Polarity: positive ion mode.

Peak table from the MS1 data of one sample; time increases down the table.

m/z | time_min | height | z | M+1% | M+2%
715.201 | 15.81 | 1.7e1 | - | - | -
554.438 | 15.81 | 5.8e0 | - | - | -
634.636 | 15.82 | 2.9e1 | - | - | -
534.510 | 15.82 | 2.8e1 | - | - | -
273.171 | 15.82 | 1.6e1 | - | - | -
569.578 | 15.82 | 1.5e1 | - | - | -
186.980 | 15.83 | 4.8e1 | - | - | -
480.458 | 15.83 | 1.5e1 | - | - | -
581.580 | 15.83 | 1.4e1 | - | - | -
674.649 | 15.83 | 1.3e1 | - | - | -
598.536 | 15.83 | 1.0e1 | - | - | -
341.916 | 15.84 | 1.6e1 | - | - | -
500.538 | 15.84 | 1.2e1 | - | - | -
102.510 | 15.84 | 1.1e1 | - | - | -
568.575 | 15.85 | 2.6e1 | - | - | -
165.993 | 15.85 | 2.3e1 | - | - | -
182.194 | 15.85 | 1.9e1 | - | - | -
178.993 | 15.85 | 1.6e1 | - | - | -
675.666 | 15.85 | 1.5e1 | - | - | -
563.537 | 15.85 | 1.4e1 | - | - | -
604.597 | 15.86 | 3.0e1 | - | - | -
584.504 | 15.86 | 1.0e1 | - | - | -
578.569 | 15.86 | 3.7e1 | - | - | -
137.969 | 15.86 | 1.6e1 | - | - | -
110.519 | 15.86 | 1.1e1 | - | - | -
634.626 | 15.87 | 2.4e1 | - | - | -
567.569 | 15.87 | 2.1e1 | - | - | -
648.645 | 15.88 | 2.4e1 | - | - | -
378.220 | 15.88 | 2.4e1 | - | - | -
406.339 | 15.88 | 2.3e1 | - | - | -
100.958 | 15.88 | 1.4e1 | - | - | -
928.258 | 15.88 | 1.2e1 | - | - | -
170.100 | 15.88 | 1.2e1 | - | - | -
606.600 | 15.89 | 3.6e1 | - | - | -
619.604 | 15.89 | 1.7e1 | - | - | -
539.540 | 15.89 | 1.7e1 | - | - | -
628.605 | 15.89 | 1.3e1 | - | - | -
380.209 | 15.90 | 5.0e1 | - | - | -
580.580 | 15.90 | 3.8e1 | - | - | -
382.206 | 15.90 | 2.6e1 | - | - | -
642.582 | 15.90 | 1.4e1 | - | - | -
241.890 | 15.91 | 3.5e1 | - | - | -
582.597 | 15.91 | 2.9e1 | - | - | -
608.615 | 15.91 | 2.7e1 | - | - | -
648.657 | 15.91 | 2.3e1 | - | - | -
511.528 | 15.91 | 8.1e0 | - | - | -
496.834 | 15.91 | 6.1e0 | - | - | -
592.582 | 15.91 | 3.7e1 | - | - | -
650.661 | 15.91 | 1.5e1 | - | - | -
644.606 | 15.91 | 1.5e1 | - | - | -
528.549 | 15.91 | 1.2e1 | - | - | -
385.227 | 15.91 | 1.2e1 | - | - | -
215.130 | 15.91 | 9.1e0 | - | - | -
622.634 | 15.92 | 2.6e1 | - | - | -
596.618 | 15.92 | 2.6e1 | - | - | -
536.528 | 15.92 | 2.1e1 | - | - | -
300.909 | 15.92 | 1.3e1 | - | - | -
146.984 | 15.93 | 4.3e1 | - | - | -
630.612 | 15.93 | 3.2e1 | - | - | -
581.586 | 15.93 | 2.0e1 | - | - | -
635.648 | 15.93 | 1.6e1 | - | - | -
647.636 | 15.93 | 1.4e1 | - | - | -
637.646 | 15.93 | 1.3e1 | - | - | -
245.882 | 15.94 | 3.6e1 | - | - | -
560.527 | 15.94 | 2.7e1 | - | - | -
105.959 | 15.94 | 1.2e1 | - | - | -
154.994 | 15.94 | 1.1e1 | - | - | -
142.994 | 15.95 | 2.5e1 | - | - | -
632.620 | 15.95 | 2.4e1 | - | - | -
102.130 | 15.95 | 2.3e1 | - | - | -
623.638 | 15.95 | 2.0e1 | - | - | -
621.626 | 15.95 | 1.5e1 | - | - | -
591.566 | 15.95 | 1.5e1 | - | - | -
639.645 | 15.95 | 1.1e1 | - | - | -
542.564 | 15.95 | 1.1e1 | - | - | -
677.678 | 15.95 | 8.9e0 | - | - | -
530.461 | 15.95 | 8.1e0 | - | - | -
186.985 | 15.96 | 4.4e1 | - | - | -
604.590 | 15.96 | 3.0e1 | 1 | 60 | -
124.965 | 15.96 | 9.1e0 | - | - | -
620.612 | 15.97 | 3.7e1 | - | - | -
593.589 | 15.97 | 2.8e1 | - | - | -
101.014 | 15.97 | 1.9e1 | - | - | -
702.690 | 15.97 | 1.4e1 | - | - | -
521.483 | 15.97 | 9.1e0 | - | - | -
550.536 | 15.98 | 3.2e1 | 1 | 45 | -
616.586 | 15.98 | 2.6e1 | - | - | -
165.996 | 15.98 | 2.0e1 | - | - | -
594.606 | 15.99 | 3.8e1 | - | - | -
565.554 | 15.99 | 2.1e1 | - | - | -
250.181 | 16.00 | 4.8e1 | - | - | -
580.590 | 16.00 | 4.2e1 | - | - | -
142.988 | 16.00 | 3.6e1 | - | - | -
193.159 | 16.00 | 1.4e1 | - | - | -
310.817 | 16.01 | 3.3e1 | - | - | -
492.275 | 16.01 | 3.2e1 | - | - | -
622.636 | 16.01 | 2.6e1 | - | - | -
927.225 | 16.01 | 1.7e1 | - | - | -
592.579 | 16.02 | 3.8e1 | - | - | -
200.169 | 16.02 | 3.4e1 | - | - | -
